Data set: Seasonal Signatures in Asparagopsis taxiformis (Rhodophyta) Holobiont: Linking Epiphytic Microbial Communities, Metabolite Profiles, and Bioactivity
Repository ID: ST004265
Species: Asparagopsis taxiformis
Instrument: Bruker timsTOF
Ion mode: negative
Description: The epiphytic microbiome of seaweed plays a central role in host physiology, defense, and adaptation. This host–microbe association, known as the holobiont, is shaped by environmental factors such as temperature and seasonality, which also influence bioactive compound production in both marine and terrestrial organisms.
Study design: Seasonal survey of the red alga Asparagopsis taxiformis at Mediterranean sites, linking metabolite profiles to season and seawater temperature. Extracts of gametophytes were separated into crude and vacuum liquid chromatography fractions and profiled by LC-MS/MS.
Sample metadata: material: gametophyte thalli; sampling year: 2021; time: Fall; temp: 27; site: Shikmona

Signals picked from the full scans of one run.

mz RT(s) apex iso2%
118.9270 16 1.4e3 -
288.8869 18 1.3e3 -
306.9441 30 3.8e3 -
118.9987 30 3.7e3 -
138.9223 30 3.5e3 -
116.9830 30 3.3e3 -
147.0299 30 2.8e3 -
250.9198 30 2.5e3 -
196.0980 31 4.1e3 -
155.0349 31 4.0e3 -
115.0765 31 3.9e3 -
348.7782 31 3.8e3 -
318.7408 31 3.7e3 -
227.0189 31 3.6e3 -
348.7544 31 3.6e3 -
157.0507 31 3.6e3 -
111.0451 31 3.4e3 -
350.7523 31 3.3e3 -
126.0198 31 3.1e3 -
394.7643 31 2.5e3 -
134.9856 33 3.5e3 -
288.7342 33 3.4e3 -
257.1396 33 3.4e3 -
356.8439 33 3.2e3 -
213.1135 33 2.7e3 -
202.8359 36 3.0e3 -
291.7518 36 1.5e3 -
255.2333 37 2.1e3 -
289.7542 37 1.8e3 -
400.6636 39 2.0e3 -
198.8401 40 3.6e3 -
390.6618 41 1.9e3 -
387.9538 42 1.9e3 -
388.6633 42 1.4e3 -
228.8508 43 1.2e3 -
396.7582 43 1.2e3 -
215.8488 44 1.9e3 -
376.7248 44 1.7e3 -
448.6495 46 3.9e3 -
216.8914 47 2.2e3 -
263.8353 47 1.8e3 -
261.8379 48 2.0e3 -
230.8487 49 2.4e3 -
224.8359 49 2.4e3 -
309.8235 50 3.1e3 -
552.7516 52 1.8e3 -
201.0256 53 3.8e3 -
436.6489 53 3.2e3 -
563.5537 53 2.2e3 -
182.8251 71 2.3e3 -
180.8421 75 1.5e3 -
178.8442 76 1.7e3 -
144.9646 77 1.1e3 -
174.9926 78 2.3e3 -
182.8251 79 2.3e3 -
227.2019 80 1.4e3 -
256.8907 80 1.2e3 -
322.8629 82 1.2e3 -
121.0295 84 1.4e3 -
122.9677 85 1.4e3 -
176.9360 88 1.1e3 -
256.8909 94 1.3e3 -
288.8874 97 1.5e3 -
322.8629 97 1.2e3 -
174.8410 100 1.5e3 -
116.9506 102 1.4e3 -
114.9340 103 1.2e3 -
156.9433 109 2.0e3 -
306.8979 114 1.5e3 -
234.9761 115 1.5e3 -
402.8495 116 1.6e3 -
227.2020 116 1.3e3 -
288.8877 130 1.5e3 -
356.8441 133 1.9e3 -
346.8470 133 1.1e3 -
234.9760 137 1.4e3 -
227.2020 139 1.2e3 -
222.9151 142 3.8e3 -
156.9433 148 1.6e3 -
255.2332 152 1.7e3 -
288.8873 154 1.4e3 -
176.9360 159 1.3e3 -
195.9062 164 1.3e3 -
188.9055 183 1.8e3 -
234.9759 185 1.3e3 -
248.8148 206 1.4e3 -
394.8510 209 1.9e3 -
288.8871 210 1.3e3 -
114.9342 211 1.3e3 -
246.9275 213 1.6e3 -
144.9756 214 1.2e3 -
255.2331 215 1.7e3 -
328.8796 218 2.3e3 -
400.8679 227 2.0e3 -
232.9279 228 2.6e3 -
122.0249 229 2.7e3 -
413.8549 229 2.3e3 -
100.9858 229 1.8e3 -
156.9435 229 1.1e3 -
230.9302 232 2.0e3 -
